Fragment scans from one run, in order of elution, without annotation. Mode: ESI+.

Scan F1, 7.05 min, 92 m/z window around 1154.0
Peak: 418.2249 / 45
Peak: 699.4020 / 138
Peak: 700.4043 / 43
Peak: 751.4126 / 36
Peak: 769.4241 / 116
Peak: 770.4265 / 57
Peak: 846.4718 / 36
Peak: 1186.6489 / 1000
Peak: 1187.6506 / 615
Peak: 1188.6528 / 227
Peak: 1189.6476 / 56
Peak: 1194.6598 / 258
Peak: 1195.6614 / 146
Peak: 1196.6686 / 54

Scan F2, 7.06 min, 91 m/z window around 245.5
Peak: 141.9577 / 284
Peak: 149.0207 / 523
Peak: 182.9585 / 582
Peak: 190.9321 / 225
Peak: 205.0835 / 451
Peak: 207.0288 / 440
Peak: 208.9415 / 222
Peak: 214.9146 / 204
Peak: 217.1027 / 396
Peak: 223.0618 / 1000
Peak: 223.9869 / 496
Peak: 224.0613 / 200
Peak: 224.1250 / 211
Peak: 239.0864 / 303
Peak: 241.1036 / 291
Peak: 267.0599 / 290
Peak: 279.1577 / 516
Peak: 281.0469 / 560

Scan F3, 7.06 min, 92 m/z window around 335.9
Peak: 120.0787 / 243
Peak: 234.1412 / 249
Peak: 281.0468 / 615
Peak: 297.0802 / 474
Peak: 301.1384 / 211
Peak: 302.4017 / 386
Peak: 302.6535 / 235
Peak: 303.4048 / 223
Peak: 306.9042 / 1000
Peak: 307.1548 / 597
Peak: 307.4019 / 211
Peak: 308.9046 / 257
Peak: 310.8937 / 414
Peak: 321.1721 / 247
Peak: 354.6688 / 353
Peak: 390.1883 / 440
Peak: 390.6883 / 221
Peak: 404.1874 / 448

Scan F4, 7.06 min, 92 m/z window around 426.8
Peak: 396.2179 / 442
Peak: 396.5529 / 242
Peak: 398.8901 / 120
Peak: 403.5424 / 198
Peak: 403.8720 / 201
Peak: 404.2044 / 233
Peak: 408.8669 / 1000
Peak: 409.2020 / 533
Peak: 409.5386 / 174
Peak: 411.5388 / 264
Peak: 411.8736 / 143
Peak: 413.8555 / 110
Peak: 414.1916 / 418
Peak: 414.5264 / 244
Peak: 414.8608 / 147
Peak: 416.8624 / 146
Peak: 418.2259 / 295
Peak: 489.2618 / 190

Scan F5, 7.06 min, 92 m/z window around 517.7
Peak: 371.7893 / 220
Peak: 439.8038 / 127
Peak: 441.7982 / 1000
Peak: 442.8000 / 448
Peak: 443.7986 / 211
Peak: 445.7921 / 589
Peak: 446.7918 / 175
Peak: 447.7953 / 132
Peak: 449.7880 / 165
Peak: 459.8114 / 202
Peak: 463.8015 / 120
Peak: 482.8223 / 159
Peak: 489.2607 / 296
Peak: 493.1920 / 265
Peak: 518.2573 / 203
Peak: 523.7997 / 129
Peak: 541.2263 / 194
Peak: 565.3037 / 226

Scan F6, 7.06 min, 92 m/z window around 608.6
Peak: 242.1116 / 95
Peak: 323.1685 / 112
Peak: 341.1791 / 80
Peak: 418.2270 / 219
Peak: 470.2365 / 123
Peak: 488.2460 / 94
Peak: 489.2604 / 94
Peak: 593.8316 / 1000
Peak: 594.3305 / 483
Peak: 594.8328 / 139
Peak: 597.8332 / 285
Peak: 598.3350 / 128
Peak: 699.4003 / 584
Peak: 700.4039 / 192
Peak: 707.4133 / 151
Peak: 846.4686 / 425
Peak: 847.4714 / 173
Peak: 854.4813 / 107

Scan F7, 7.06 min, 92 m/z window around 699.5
Peak: 472.2698 / 404
Peak: 589.7625 / 764
Peak: 590.2617 / 381
Peak: 592.7721 / 642
Peak: 593.2708 / 500
Peak: 593.7709 / 361
Peak: 594.2717 / 347
Peak: 597.7405 / 362
Peak: 600.7514 / 406
Peak: 604.7605 / 350
Peak: 626.7953 / 460
Peak: 627.2990 / 864
Peak: 627.7975 / 366
Peak: 639.7489 / 348
Peak: 699.3951 / 1000
Peak: 701.3666 / 337
Peak: 713.6804 / 421
Peak: 714.0106 / 373

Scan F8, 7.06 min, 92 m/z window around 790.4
Peak: 173.1236 / 377
Peak: 418.2244 / 371
Peak: 612.7979 / 502
Peak: 613.3256 / 696
Peak: 678.6944 / 363
Peak: 694.2065 / 367
Peak: 699.3953 / 507
Peak: 708.1813 / 349
Peak: 769.4208 / 922
Peak: 774.2880 / 496
Peak: 779.4028 / 1000
Peak: 780.4034 / 384
Peak: 793.4167 / 481
Peak: 835.4149 / 347
Peak: 854.4784 / 360
Peak: 1040.4675 / 406
Peak: 1186.6403 / 911
Peak: 1187.6357 / 641

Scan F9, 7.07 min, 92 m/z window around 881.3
Peak: 129.0993 / 178
Peak: 465.2240 / 196
Peak: 487.2154 / 238
Peak: 613.3041 / 149
Peak: 623.8013 / 151
Peak: 626.8003 / 151
Peak: 694.3432 / 183
Peak: 749.1196 / 147
Peak: 846.4732 / 1000
Peak: 847.4697 / 612
Peak: 848.4749 / 213
Peak: 854.4756 / 519
Peak: 876.4534 / 603
Peak: 877.4553 / 182
Peak: 878.4701 / 206
Peak: 1108.4745 / 157
Peak: 1186.5402 / 162
Peak: 1194.5541 / 208

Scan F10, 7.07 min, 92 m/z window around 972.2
Peak: 627.2971 / 422
Peak: 790.5510 / 424
Peak: 794.6124 / 475
Peak: 808.5532 / 403
Peak: 843.6110 / 386
Peak: 844.0289 / 399
Peak: 856.0331 / 571
Peak: 865.3766 / 574
Peak: 933.4671 / 488
Peak: 935.4656 / 380
Peak: 945.5333 / 1000
Peak: 946.5329 / 504
Peak: 957.0193 / 589
Peak: 957.5041 / 411
Peak: 958.4897 / 453
Peak: 967.9931 / 414
Peak: 983.4524 / 653
Peak: 1178.5447 / 441

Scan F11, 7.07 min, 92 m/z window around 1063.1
Peak: 194.0904 / 288
Peak: 493.1832 / 339
Peak: 785.3522 / 568
Peak: 786.3650 / 376
Peak: 859.5125 / 404
Peak: 897.5012 / 304
Peak: 904.5453 / 546
Peak: 911.0690 / 307
Peak: 1004.5098 / 288
Peak: 1032.5615 / 1000
Peak: 1033.5720 / 734
Peak: 1040.5695 / 597
Peak: 1065.4794 / 355
Peak: 1071.5400 / 285
Peak: 1079.5369 / 358
Peak: 1080.5398 / 346
Peak: 1082.5544 / 311
Peak: 1096.6377 / 361

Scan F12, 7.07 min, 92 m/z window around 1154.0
Peak: 418.2249 / 43
Peak: 699.4011 / 124
Peak: 700.4009 / 40
Peak: 707.4124 / 34
Peak: 769.4225 / 100
Peak: 770.4283 / 46
Peak: 846.4694 / 31
Peak: 1186.6448 / 1000
Peak: 1187.6461 / 609
Peak: 1188.6492 / 183
Peak: 1189.6565 / 61
Peak: 1194.6586 / 245
Peak: 1195.6594 / 126
Peak: 1196.6699 / 43

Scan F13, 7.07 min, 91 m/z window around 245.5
Peak: 137.9624 / 197
Peak: 141.9550 / 226
Peak: 149.0200 / 547
Peak: 182.9582 / 524
Peak: 205.0851 / 271
Peak: 207.0299 / 382
Peak: 217.1034 / 488
Peak: 223.0619 / 1000
Peak: 223.9866 / 482
Peak: 224.0577 / 196
Peak: 224.1251 / 198
Peak: 239.0858 / 255
Peak: 241.0993 / 969
Peak: 249.0878 / 274
Peak: 250.1049 / 560
Peak: 267.0594 / 422
Peak: 279.1574 / 688
Peak: 281.0487 / 618

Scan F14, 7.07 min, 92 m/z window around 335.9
Peak: 120.0791 / 250
Peak: 234.1441 / 229
Peak: 281.0489 / 1000
Peak: 282.0493 / 269
Peak: 297.0803 / 798
Peak: 299.0683 / 258
Peak: 301.1389 / 349
Peak: 302.4005 / 324
Peak: 302.9089 / 195
Peak: 306.9048 / 978
Peak: 307.1529 / 680
Peak: 308.9065 / 330
Peak: 310.8952 / 264
Peak: 321.1710 / 231
Peak: 354.6736 / 316
Peak: 368.6664 / 200
Peak: 390.1897 / 519
Peak: 404.1888 / 494

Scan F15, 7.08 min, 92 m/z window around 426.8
Peak: 233.1477 / 162
Peak: 396.2204 / 398
Peak: 396.5538 / 260
Peak: 403.5429 / 211
Peak: 403.8748 / 227
Peak: 404.2055 / 248
Peak: 408.8682 / 1000
Peak: 409.2022 / 667
Peak: 409.5373 / 237
Peak: 411.5381 / 304
Peak: 411.8730 / 171
Peak: 414.1917 / 433
Peak: 414.5243 / 292
Peak: 414.8591 / 165
Peak: 418.2260 / 307
Peak: 443.2478 / 548
Peak: 465.2282 / 274
Peak: 489.2619 / 192

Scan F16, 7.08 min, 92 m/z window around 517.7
Peak: 371.7898 / 183
Peak: 404.7824 / 108
Peak: 437.1668 / 217
Peak: 439.8001 / 127
Peak: 441.7980 / 1000
Peak: 442.8004 / 388
Peak: 443.2453 / 116
Peak: 443.8005 / 262
Peak: 445.7950 / 532
Peak: 446.7941 / 175
Peak: 449.7905 / 128
Peak: 459.8087 / 151
Peak: 482.8219 / 124
Peak: 487.2102 / 122
Peak: 489.2614 / 157
Peak: 493.1886 / 219
Peak: 541.2274 / 198
Peak: 612.8009 / 161

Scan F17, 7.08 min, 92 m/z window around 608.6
Peak: 242.1117 / 89
Peak: 323.1689 / 109
Peak: 418.2267 / 203
Peak: 470.2364 / 122
Peak: 488.2468 / 88
Peak: 489.2591 / 90
Peak: 593.8264 / 1000
Peak: 594.3303 / 514
Peak: 594.8322 / 157
Peak: 597.8320 / 258
Peak: 598.3358 / 132
Peak: 699.4005 / 578
Peak: 700.4041 / 193
Peak: 707.4135 / 150
Peak: 846.4702 / 413
Peak: 847.4715 / 171
Peak: 854.4810 / 109
Peak: 1032.5677 / 80

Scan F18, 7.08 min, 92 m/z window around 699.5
Peak: 129.0997 / 435
Peak: 472.2720 / 683
Peak: 481.2015 / 471
Peak: 589.7628 / 563
Peak: 592.7714 / 436
Peak: 594.2811 / 786
Peak: 600.7560 / 439
Peak: 609.7361 / 462
Peak: 624.7558 / 490
Peak: 626.8019 / 548
Peak: 627.3016 / 633
Peak: 687.4020 / 639
Peak: 699.3962 / 1000
Peak: 701.3851 / 417
Peak: 701.8672 / 504
Peak: 713.6879 / 417
Peak: 714.0132 / 725
Peak: 714.3491 / 633

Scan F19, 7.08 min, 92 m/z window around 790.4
Peak: 110.0704 / 364
Peak: 129.1010 / 577
Peak: 227.1029 / 327
Peak: 593.8228 / 495
Peak: 594.3287 / 528
Peak: 594.8285 / 318
Peak: 612.7993 / 384
Peak: 613.3121 / 588
Peak: 654.3721 / 340
Peak: 699.4016 / 491
Peak: 751.4082 / 357
Peak: 769.4189 / 650
Peak: 772.3054 / 378
Peak: 779.4022 / 566
Peak: 780.3990 / 364
Peak: 793.4188 / 558
Peak: 846.4641 / 403
Peak: 1186.6390 / 1000

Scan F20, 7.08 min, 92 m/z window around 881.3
Peak: 129.1004 / 340
Peak: 173.1252 / 348
Peak: 465.2343 / 660
Peak: 466.2370 / 412
Peak: 485.2332 / 372
Peak: 487.2106 / 956
Peak: 488.2176 / 510
Peak: 580.2592 / 380
Peak: 623.8019 / 376
Peak: 711.6231 / 343
Peak: 846.4293 / 607
Peak: 846.4710 / 981
Peak: 847.4733 / 1000
Peak: 852.9120 / 322
Peak: 854.4767 / 610
Peak: 915.3793 / 333
Peak: 1170.5654 / 389
Peak: 1187.5355 / 329

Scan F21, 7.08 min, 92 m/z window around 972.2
Peak: 443.1960 / 492
Peak: 487.2071 / 1000
Peak: 660.6497 / 481
Peak: 735.2975 / 852
Peak: 772.6236 / 446
Peak: 825.7949 / 480
Peak: 845.0750 / 466
Peak: 847.3636 / 467
Peak: 848.3110 / 662
Peak: 879.3538 / 476
Peak: 896.2308 / 480
Peak: 931.3834 / 795
Peak: 934.4094 / 552
Peak: 956.9748 / 868
Peak: 957.4939 / 827
Peak: 958.0225 / 621
Peak: 965.5170 / 457
Peak: 988.4305 / 504

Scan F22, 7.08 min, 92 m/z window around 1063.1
Peak: 493.1777 / 460
Peak: 699.4057 / 470
Peak: 784.4235 / 581
Peak: 785.3459 / 602
Peak: 785.3871 / 870
Peak: 844.5167 / 517
Peak: 901.3380 / 534
Peak: 926.4241 / 767
Peak: 950.2111 / 502
Peak: 1032.5483 / 928
Peak: 1033.5465 / 1000
Peak: 1046.5051 / 791
Peak: 1046.5952 / 599
Peak: 1061.5176 / 483
Peak: 1071.5250 / 485
Peak: 1080.5361 / 706
Peak: 1080.6328 / 584
Peak: 1187.6516 / 510

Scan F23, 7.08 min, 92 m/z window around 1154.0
Peak: 418.2289 / 48
Peak: 699.3995 / 129
Peak: 700.3973 / 34
Peak: 707.4134 / 42
Peak: 741.4265 / 32
Peak: 751.4066 / 36
Peak: 769.4182 / 104
Peak: 770.4237 / 60
Peak: 1186.6425 / 1000
Peak: 1187.6499 / 614
Peak: 1188.6521 / 253
Peak: 1189.6481 / 72
Peak: 1194.6586 / 244
Peak: 1195.6562 / 159
Peak: 1196.6559 / 41

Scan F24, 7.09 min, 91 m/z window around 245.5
Peak: 141.9545 / 113
Peak: 149.0195 / 126
Peak: 182.9595 / 213
Peak: 205.0813 / 128
Peak: 207.0279 / 140
Peak: 208.9417 / 98
Peak: 217.1028 / 139
Peak: 223.0622 / 327
Peak: 223.9880 / 164
Peak: 233.1104 / 149
Peak: 241.1010 / 1000
Peak: 241.5994 / 177
Peak: 242.1151 / 123
Peak: 249.0882 / 267
Peak: 250.1046 / 572
Peak: 267.0595 / 100
Peak: 279.1559 / 118
Peak: 281.0487 / 119

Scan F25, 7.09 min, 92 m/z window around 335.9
Peak: 281.0493 / 1000
Peak: 282.0482 / 233
Peak: 283.0446 / 177
Peak: 297.0783 / 661
Peak: 298.0794 / 209
Peak: 299.0592 / 118
Peak: 299.0748 / 126
Peak: 301.1388 / 362
Peak: 302.3966 / 120
Peak: 306.9036 / 443
Peak: 307.1522 / 230
Peak: 308.0850 / 145
Peak: 309.0887 / 156
Peak: 310.8998 / 144
Peak: 321.1723 / 124
Peak: 354.6670 / 137
Peak: 390.1891 / 183
Peak: 404.1808 / 126

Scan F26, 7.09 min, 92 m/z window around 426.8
Peak: 233.1471 / 233
Peak: 312.1518 / 214
Peak: 396.2173 / 164
Peak: 403.5409 / 88
Peak: 403.8736 / 87
Peak: 404.2032 / 96
Peak: 408.8674 / 450
Peak: 409.2019 / 276
Peak: 409.5364 / 95
Peak: 411.5395 / 115
Peak: 414.1902 / 186
Peak: 414.5228 / 123
Peak: 418.2247 / 142
Peak: 425.2351 / 161
Peak: 443.2469 / 1000
Peak: 444.2490 / 213
Peak: 465.2280 / 511
Peak: 466.2286 / 128

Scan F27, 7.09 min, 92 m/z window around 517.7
Peak: 371.7926 / 283
Peak: 423.1802 / 141
Peak: 437.1637 / 697
Peak: 438.1672 / 139
Peak: 439.8046 / 150
Peak: 441.7971 / 1000
Peak: 442.7984 / 510
Peak: 443.7973 / 337
Peak: 445.7910 / 586
Peak: 446.7908 / 159
Peak: 449.7837 / 209
Peak: 453.1418 / 218
Peak: 459.8073 / 165
Peak: 467.2041 / 115
Peak: 481.1990 / 191
Peak: 482.8229 / 116
Peak: 487.2173 / 262
Peak: 541.2270 / 182

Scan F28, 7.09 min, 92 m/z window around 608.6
Peak: 242.1115 / 96
Peak: 323.1693 / 114
Peak: 341.1781 / 86
Peak: 418.2264 / 222
Peak: 470.2359 / 131
Peak: 488.2470 / 98
Peak: 489.2596 / 96
Peak: 593.8270 / 1000
Peak: 594.3300 / 529
Peak: 594.8330 / 157
Peak: 597.8337 / 259
Peak: 598.3329 / 140
Peak: 699.4003 / 596
Peak: 700.4041 / 209
Peak: 707.4119 / 169
Peak: 846.4683 / 417
Peak: 847.4714 / 191
Peak: 854.4813 / 111

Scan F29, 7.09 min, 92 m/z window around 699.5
Peak: 129.1019 / 710
Peak: 173.1249 / 448
Peak: 199.1068 / 444
Peak: 227.0991 / 507
Peak: 345.1053 / 456
Peak: 472.2760 / 1000
Peak: 481.1963 / 506
Peak: 594.2780 / 604
Peak: 687.3923 / 864
Peak: 693.3594 / 744
Peak: 699.3929 / 663
Peak: 701.3640 / 888
Peak: 709.3488 / 543
Peak: 713.6740 / 879
Peak: 714.0081 / 933
Peak: 714.3452 / 456
Peak: 940.4358 / 668
Peak: 1154.5287 / 591

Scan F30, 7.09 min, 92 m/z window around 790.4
Peak: 110.0698 / 474
Peak: 129.0995 / 631
Peak: 173.1256 / 500
Peak: 593.8266 / 956
Peak: 594.8289 / 433
Peak: 654.3690 / 438
Peak: 699.4003 / 905
Peak: 713.6728 / 449
Peak: 769.4071 / 477
Peak: 774.2897 / 433
Peak: 793.4257 / 427
Peak: 804.4308 / 708
Peak: 835.4195 / 426
Peak: 846.4699 / 477
Peak: 847.4772 / 417
Peak: 1001.4949 / 415
Peak: 1186.6340 / 1000
Peak: 1194.6631 / 439

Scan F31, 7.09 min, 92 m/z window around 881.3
Peak: 465.2264 / 434
Peak: 472.2663 / 404
Peak: 487.2103 / 1000
Peak: 616.2731 / 442
Peak: 757.8867 / 359
Peak: 761.3112 / 317
Peak: 784.1139 / 310
Peak: 788.6570 / 311
Peak: 795.1502 / 312
Peak: 846.4619 / 710
Peak: 847.4476 / 392
Peak: 854.4714 / 532
Peak: 879.4138 / 364
Peak: 895.3849 / 332
Peak: 901.4280 / 309
Peak: 918.3752 / 324
Peak: 923.4323 / 397
Peak: 1173.5317 / 325

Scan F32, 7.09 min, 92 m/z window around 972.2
Peak: 472.2832 / 280
Peak: 487.2077 / 350
Peak: 657.3614 / 238
Peak: 715.5229 / 208
Peak: 787.2990 / 219
Peak: 804.7786 / 272
Peak: 819.5187 / 206
Peak: 847.6473 / 227
Peak: 881.3879 / 258
Peak: 934.4023 / 284
Peak: 946.4285 / 276
Peak: 956.9948 / 500
Peak: 957.5024 / 1000
Peak: 957.9967 / 278
Peak: 965.5002 / 289
Peak: 983.9150 / 207
Peak: 993.4830 / 264
Peak: 1156.5117 / 244

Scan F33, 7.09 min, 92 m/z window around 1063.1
Peak: 472.2696 / 636
Peak: 487.2026 / 670
Peak: 785.3520 / 1000
Peak: 785.3824 / 607
Peak: 787.3768 / 669
Peak: 809.0411 / 802
Peak: 831.9442 / 625
Peak: 871.5923 / 768
Peak: 896.6171 / 779
Peak: 953.5858 / 669
Peak: 959.3465 / 604
Peak: 1011.4468 / 621
Peak: 1022.4632 / 763
Peak: 1045.5178 / 876
Peak: 1070.5569 / 709
Peak: 1079.5455 / 891
Peak: 1107.5604 / 866
Peak: 1153.4651 / 663

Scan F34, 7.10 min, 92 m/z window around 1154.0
Peak: 418.2263 / 44
Peak: 699.4002 / 118
Peak: 741.4352 / 33
Peak: 769.4156 / 143
Peak: 770.4542 / 41
Peak: 937.4872 / 31
Peak: 953.4752 / 32
Peak: 1175.4827 / 31
Peak: 1186.6421 / 1000
Peak: 1187.6451 / 545
Peak: 1187.7068 / 89
Peak: 1188.6488 / 248
Peak: 1189.6674 / 50
Peak: 1190.6329 / 31
Peak: 1193.6696 / 37
Peak: 1194.6554 / 307
Peak: 1195.6600 / 144
Peak: 1196.6641 / 90

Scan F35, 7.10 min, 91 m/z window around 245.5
Peak: 149.0201 / 269
Peak: 182.9585 / 182
Peak: 205.0824 / 175
Peak: 207.0289 / 156
Peak: 217.1043 / 199
Peak: 223.0617 / 353
Peak: 223.9859 / 184
Peak: 233.1120 / 157
Peak: 239.0850 / 135
Peak: 241.1007 / 1000
Peak: 241.6037 / 220
Peak: 242.1133 / 120
Peak: 245.1350 / 113
Peak: 249.0867 / 322
Peak: 250.1052 / 646
Peak: 267.0575 / 144
Peak: 279.1562 / 232
Peak: 281.0476 / 213

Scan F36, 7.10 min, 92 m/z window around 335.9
Peak: 272.8734 / 68
Peak: 281.0476 / 1000
Peak: 282.0495 / 266
Peak: 283.0477 / 162
Peak: 297.0800 / 665
Peak: 298.0819 / 185
Peak: 299.0611 / 236
Peak: 299.8858 / 57
Peak: 300.0676 / 79
Peak: 300.8716 / 64
Peak: 301.1384 / 270
Peak: 306.8982 / 58
Peak: 308.0865 / 117
Peak: 309.0865 / 134
Peak: 313.8990 / 102
Peak: 371.0956 / 82
Peak: 371.3091 / 58
Peak: 404.1802 / 69

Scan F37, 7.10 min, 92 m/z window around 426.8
Peak: 233.1481 / 312
Peak: 234.1485 / 34
Peak: 312.1515 / 275
Peak: 313.1528 / 36
Peak: 396.2204 / 37
Peak: 397.2421 / 36
Peak: 407.2237 / 34
Peak: 408.8692 / 145
Peak: 409.2036 / 88
Peak: 409.5366 / 38
Peak: 414.1975 / 57
Peak: 418.2280 / 58
Peak: 425.2354 / 178
Peak: 426.2410 / 51
Peak: 443.2470 / 1000
Peak: 444.2507 / 257
Peak: 465.2290 / 576
Peak: 466.2307 / 123

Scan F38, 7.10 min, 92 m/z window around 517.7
Peak: 120.0791 / 159
Peak: 371.7925 / 250
Peak: 437.1688 / 630
Peak: 439.8040 / 159
Peak: 441.7982 / 1000
Peak: 442.7999 / 417
Peak: 443.7979 / 256
Peak: 445.7928 / 595
Peak: 446.7929 / 192
Peak: 449.7877 / 175
Peak: 453.1419 / 267
Peak: 459.8064 / 175
Peak: 481.2002 / 195
Peak: 482.8230 / 183
Peak: 487.2112 / 165
Peak: 506.2713 / 319
Peak: 541.2283 / 162
Peak: 580.2868 / 249

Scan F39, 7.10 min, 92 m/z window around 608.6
Peak: 323.1679 / 142
Peak: 418.2269 / 245
Peak: 470.2377 / 144
Peak: 488.2439 / 105
Peak: 489.2592 / 112
Peak: 580.2883 / 138
Peak: 593.8261 / 1000
Peak: 594.3307 / 586
Peak: 594.8290 / 202
Peak: 597.8309 / 272
Peak: 598.3361 / 160
Peak: 699.4011 / 603
Peak: 700.4023 / 248
Peak: 707.4138 / 171
Peak: 780.4078 / 176
Peak: 846.4689 / 442
Peak: 847.4685 / 197
Peak: 854.4808 / 130

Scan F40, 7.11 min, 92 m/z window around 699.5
Peak: 120.0784 / 629
Peak: 129.1018 / 665
Peak: 173.1266 / 494
Peak: 227.0995 / 591
Peak: 233.1500 / 411
Peak: 472.2783 / 1000
Peak: 481.2026 / 492
Peak: 654.3812 / 405
Peak: 660.7358 / 440
Peak: 687.4075 / 414
Peak: 701.3693 / 644
Peak: 701.8600 / 419
Peak: 703.0097 / 462
Peak: 703.3389 / 490
Peak: 713.6824 / 666
Peak: 714.0217 / 520
Peak: 714.3538 / 422
Peak: 1067.6432 / 452

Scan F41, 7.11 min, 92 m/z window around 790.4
Peak: 129.1006 / 806
Peak: 173.1251 / 537
Peak: 187.1411 / 374
Peak: 201.1207 / 496
Peak: 473.2769 / 386
Peak: 489.2695 / 363
Peak: 572.2309 / 425
Peak: 654.3718 / 1000
Peak: 693.0566 / 360
Peak: 699.4024 / 361
Peak: 704.7245 / 459
Peak: 774.2611 / 367
Peak: 780.4116 / 799
Peak: 781.4072 / 369
Peak: 803.3934 / 362
Peak: 808.3561 / 583
Peak: 893.4377 / 354
Peak: 900.3549 / 355

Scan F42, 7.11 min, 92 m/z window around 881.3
Peak: 129.0991 / 398
Peak: 173.1252 / 527
Peak: 427.2134 / 375
Peak: 465.2296 / 1000
Peak: 487.2121 / 488
Peak: 653.0507 / 377
Peak: 677.6666 / 413
Peak: 686.1896 / 416
Peak: 712.5859 / 545
Peak: 717.4603 / 395
Peak: 763.8153 / 345
Peak: 769.1530 / 377
Peak: 771.9897 / 441
Peak: 846.4716 / 379
Peak: 889.4151 / 440
Peak: 917.4535 / 378
Peak: 1019.0648 / 326
Peak: 1054.5571 / 368

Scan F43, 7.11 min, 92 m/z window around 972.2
Peak: 159.0899 / 357
Peak: 263.1013 / 351
Peak: 362.1664 / 431
Peak: 548.2496 / 186
Peak: 580.2832 / 388
Peak: 605.2810 / 191
Peak: 679.3544 / 186
Peak: 780.4034 / 582
Peak: 781.4136 / 199
Peak: 879.4659 / 184
Peak: 946.9467 / 146
Peak: 947.4459 / 154
Peak: 947.9624 / 169
Peak: 980.5258 / 306
Peak: 1073.5181 / 142
Peak: 1081.5712 / 216
Peak: 1138.5906 / 1000
Peak: 1139.5942 / 359

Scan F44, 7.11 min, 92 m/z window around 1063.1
Peak: 465.2353 / 829
Peak: 487.1960 / 630
Peak: 785.3536 / 708
Peak: 786.3679 / 862
Peak: 831.0758 / 665
Peak: 847.3449 / 607
Peak: 861.6228 / 612
Peak: 862.4908 / 613
Peak: 873.8580 / 747
Peak: 875.4052 / 780
Peak: 887.3703 / 654
Peak: 892.8466 / 886
Peak: 899.4049 / 922
Peak: 921.6824 / 1000
Peak: 948.7907 / 609
Peak: 962.6752 / 613
Peak: 1045.4751 / 639
Peak: 1080.5573 / 650

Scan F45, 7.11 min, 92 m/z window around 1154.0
Peak: 443.1838 / 74
Peak: 699.3854 / 73
Peak: 708.4073 / 85
Peak: 769.4305 / 123
Peak: 851.5521 / 68
Peak: 854.4816 / 68
Peak: 891.4149 / 73
Peak: 908.4523 / 80
Peak: 1097.4297 / 84
Peak: 1186.6356 / 1000
Peak: 1187.5885 / 95
Peak: 1187.6479 / 558
Peak: 1188.6418 / 255
Peak: 1190.6631 / 73
Peak: 1194.6425 / 138
Peak: 1194.6774 / 171
Peak: 1195.6663 / 95
Peak: 1195.7026 / 102

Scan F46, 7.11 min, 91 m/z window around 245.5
Peak: 149.0214 / 267
Peak: 182.9588 / 238
Peak: 205.0821 / 172
Peak: 207.0301 / 176
Peak: 208.9402 / 134
Peak: 217.1048 / 142
Peak: 223.0603 / 414
Peak: 223.9852 / 197
Peak: 225.0556 / 137
Peak: 239.0867 / 126
Peak: 241.1006 / 1000
Peak: 241.6028 / 185
Peak: 245.1328 / 167
Peak: 249.0850 / 230
Peak: 250.1066 / 492
Peak: 267.0596 / 180
Peak: 279.1555 / 245
Peak: 281.0504 / 205

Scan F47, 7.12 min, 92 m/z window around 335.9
Peak: 272.8757 / 65
Peak: 281.0486 / 1000
Peak: 282.0509 / 235
Peak: 283.0479 / 166
Peak: 297.0803 / 711
Peak: 298.0792 / 249
Peak: 299.0556 / 102
Peak: 299.0735 / 163
Peak: 300.0672 / 66
Peak: 300.8686 / 63
Peak: 301.1382 / 383
Peak: 308.0862 / 153
Peak: 309.0849 / 178
Peak: 313.9021 / 106
Peak: 350.4925 / 65
Peak: 355.0677 / 100
Peak: 371.1002 / 105
Peak: 371.3154 / 61

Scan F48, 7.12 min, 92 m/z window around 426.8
Peak: 132.0992 / 32
Peak: 233.1475 / 274
Peak: 234.1473 / 32
Peak: 312.1520 / 212
Peak: 313.1573 / 38
Peak: 407.2243 / 33
Peak: 408.8660 / 66
Peak: 409.2024 / 45
Peak: 410.2071 / 42
Peak: 418.2287 / 37
Peak: 425.2361 / 167
Peak: 426.2393 / 46
Peak: 443.2476 / 1000
Peak: 444.2507 / 211
Peak: 445.2497 / 33
Peak: 465.2277 / 544
Peak: 466.2354 / 108
Peak: 580.2886 / 33

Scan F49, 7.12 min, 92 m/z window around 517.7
Peak: 120.0791 / 291
Peak: 132.1003 / 157
Peak: 159.0890 / 157
Peak: 173.1265 / 236
Peak: 201.1202 / 161
Peak: 437.1665 / 203
Peak: 441.7968 / 478
Peak: 442.8010 / 187
Peak: 445.7910 / 348
Peak: 493.2592 / 296
Peak: 506.2628 / 1000
Peak: 506.7632 / 589
Peak: 507.2683 / 151
Peak: 580.2875 / 673
Peak: 581.2966 / 187
Peak: 606.7491 / 137
Peak: 694.3525 / 235
Peak: 880.4271 / 369

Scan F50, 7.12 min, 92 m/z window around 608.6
Peak: 263.1001 / 206
Peak: 493.2588 / 149
Peak: 580.2906 / 807
Peak: 581.2918 / 194
Peak: 593.8270 / 592
Peak: 594.3277 / 347
Peak: 597.8314 / 167
Peak: 631.6352 / 146
Peak: 631.9683 / 159
Peak: 636.9600 / 247
Peak: 637.2997 / 347
Peak: 679.3563 / 419
Peak: 680.3604 / 147
Peak: 699.3979 / 352
Peak: 780.4077 / 1000
Peak: 781.4088 / 349
Peak: 846.4664 / 241
Peak: 879.4727 / 172

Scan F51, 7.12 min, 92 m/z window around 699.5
Peak: 120.0774 / 997
Peak: 129.0992 / 683
Peak: 173.1257 / 711
Peak: 199.1075 / 524
Peak: 227.0999 / 526
Peak: 263.1336 / 763
Peak: 424.1802 / 625
Peak: 427.2139 / 522
Peak: 472.2708 / 812
Peak: 631.5725 / 592
Peak: 670.3734 / 566
Peak: 673.3557 / 601
Peak: 679.3680 / 1000
Peak: 694.3530 / 599
Peak: 724.3339 / 530
Peak: 761.3199 / 638
Peak: 786.4728 / 624
Peak: 1107.5543 / 513

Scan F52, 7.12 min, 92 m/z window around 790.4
Peak: 120.0781 / 96
Peak: 129.1007 / 242
Peak: 173.1262 / 151
Peak: 227.1039 / 99
Peak: 597.7573 / 96
Peak: 705.3488 / 117
Peak: 751.3671 / 107
Peak: 779.3804 / 103
Peak: 780.4025 / 1000
Peak: 781.3992 / 430
Peak: 782.4153 / 99
Peak: 808.3640 / 111
Peak: 827.3882 / 95
Peak: 828.3248 / 109
Peak: 828.3957 / 134
Peak: 881.4011 / 124
Peak: 1056.5408 / 96
Peak: 1092.5243 / 117

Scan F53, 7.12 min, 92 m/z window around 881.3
Peak: 465.2292 / 281
Peak: 654.3994 / 325
Peak: 664.3785 / 327
Peak: 685.7934 / 323
Peak: 706.1086 / 281
Peak: 714.5653 / 330
Peak: 732.5958 / 267
Peak: 786.3600 / 435
Peak: 794.4026 / 278
Peak: 868.3316 / 333
Peak: 879.4666 / 1000
Peak: 880.4298 / 365
Peak: 880.4624 / 452
Peak: 881.4798 / 262
Peak: 884.4367 / 357
Peak: 888.4978 / 252
Peak: 897.4881 / 380
Peak: 913.4340 / 352

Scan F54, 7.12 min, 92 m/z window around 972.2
Peak: 159.0883 / 343
Peak: 263.0992 / 457
Peak: 362.1672 / 377
Peak: 548.2429 / 186
Peak: 580.2897 / 499
Peak: 679.3600 / 227
Peak: 755.3807 / 181
Peak: 780.4080 / 604
Peak: 781.4130 / 214
Peak: 879.4741 / 188
Peak: 935.9612 / 182
Peak: 936.4684 / 211
Peak: 946.9473 / 224
Peak: 980.5234 / 392
Peak: 981.5273 / 193
Peak: 1081.5673 / 210
Peak: 1138.5914 / 1000
Peak: 1139.5967 / 536

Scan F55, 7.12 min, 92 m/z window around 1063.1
Peak: 712.3403 / 474
Peak: 785.3658 / 658
Peak: 856.3206 / 594
Peak: 858.8036 / 428
Peak: 864.3111 / 579
Peak: 865.2850 / 448
Peak: 884.3367 / 415
Peak: 890.8023 / 398
Peak: 901.8036 / 496
Peak: 904.3011 / 420
Peak: 909.3151 / 842
Peak: 934.2890 / 388
Peak: 1033.5024 / 1000
Peak: 1034.5089 / 531
Peak: 1044.6019 / 985
Peak: 1045.5079 / 534
Peak: 1057.4944 / 537
Peak: 1070.0322 / 540

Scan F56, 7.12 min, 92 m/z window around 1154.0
Peak: 707.4230 / 308
Peak: 828.3631 / 307
Peak: 829.3582 / 244
Peak: 870.8026 / 222
Peak: 874.3985 / 287
Peak: 885.3414 / 280
Peak: 893.6115 / 244
Peak: 908.5962 / 227
Peak: 938.3829 / 250
Peak: 965.2521 / 253
Peak: 1138.6013 / 360
Peak: 1156.4777 / 362
Peak: 1180.5343 / 237
Peak: 1186.6285 / 927
Peak: 1186.6624 / 709
Peak: 1187.6418 / 1000
Peak: 1192.5394 / 238
Peak: 1194.6482 / 585

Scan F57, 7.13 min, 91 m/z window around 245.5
Peak: 149.0202 / 634
Peak: 182.9594 / 604
Peak: 190.9328 / 242
Peak: 205.0788 / 351
Peak: 207.0303 / 410
Peak: 208.9429 / 307
Peak: 214.9150 / 280
Peak: 217.1034 / 479
Peak: 223.0611 / 1000
Peak: 223.9871 / 520
Peak: 230.8849 / 306
Peak: 241.0990 / 960
Peak: 245.1359 / 393
Peak: 249.0867 / 352
Peak: 250.1057 / 615
Peak: 267.0596 / 396
Peak: 279.1561 / 607
Peak: 281.0464 / 506

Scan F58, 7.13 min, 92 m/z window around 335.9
Peak: 173.1245 / 83
Peak: 272.8748 / 74
Peak: 281.0478 / 1000
Peak: 282.0492 / 271
Peak: 283.0488 / 138
Peak: 297.0800 / 579
Peak: 298.0811 / 170
Peak: 299.0555 / 108
Peak: 299.0757 / 133
Peak: 300.0627 / 79
Peak: 301.1374 / 313
Peak: 308.0873 / 140
Peak: 309.0869 / 80
Peak: 313.9022 / 121
Peak: 339.1769 / 178
Peak: 339.5112 / 86
Peak: 350.4951 / 211
Peak: 371.0960 / 73

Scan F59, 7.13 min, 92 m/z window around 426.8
Peak: 120.0788 / 113
Peak: 166.0840 / 98
Peak: 217.1333 / 68
Peak: 233.1472 / 270
Peak: 312.1538 / 201
Peak: 396.2186 / 77
Peak: 408.8693 / 101
Peak: 410.2076 / 111
Peak: 425.2379 / 129
Peak: 443.2450 / 1000
Peak: 444.2496 / 184
Peak: 465.2292 / 484
Peak: 466.2306 / 124
Peak: 467.7298 / 66
Peak: 473.9711 / 85
Peak: 474.4731 / 151
Peak: 474.7319 / 68
Peak: 580.2912 / 162

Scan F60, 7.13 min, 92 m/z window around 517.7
Peak: 120.0784 / 220
Peak: 132.0988 / 127
Peak: 159.0882 / 144
Peak: 173.1262 / 226
Peak: 426.7167 / 124
Peak: 441.7974 / 185
Peak: 445.7929 / 119
Peak: 493.2583 / 242
Peak: 506.2640 / 1000
Peak: 506.7672 / 540
Peak: 507.2663 / 152
Peak: 580.2914 / 464
Peak: 581.2922 / 117
Peak: 615.7548 / 121
Peak: 694.3478 / 210
Peak: 811.4045 / 174
Peak: 880.4261 / 270
Peak: 881.4338 / 119

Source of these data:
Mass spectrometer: TripleTOF 6600
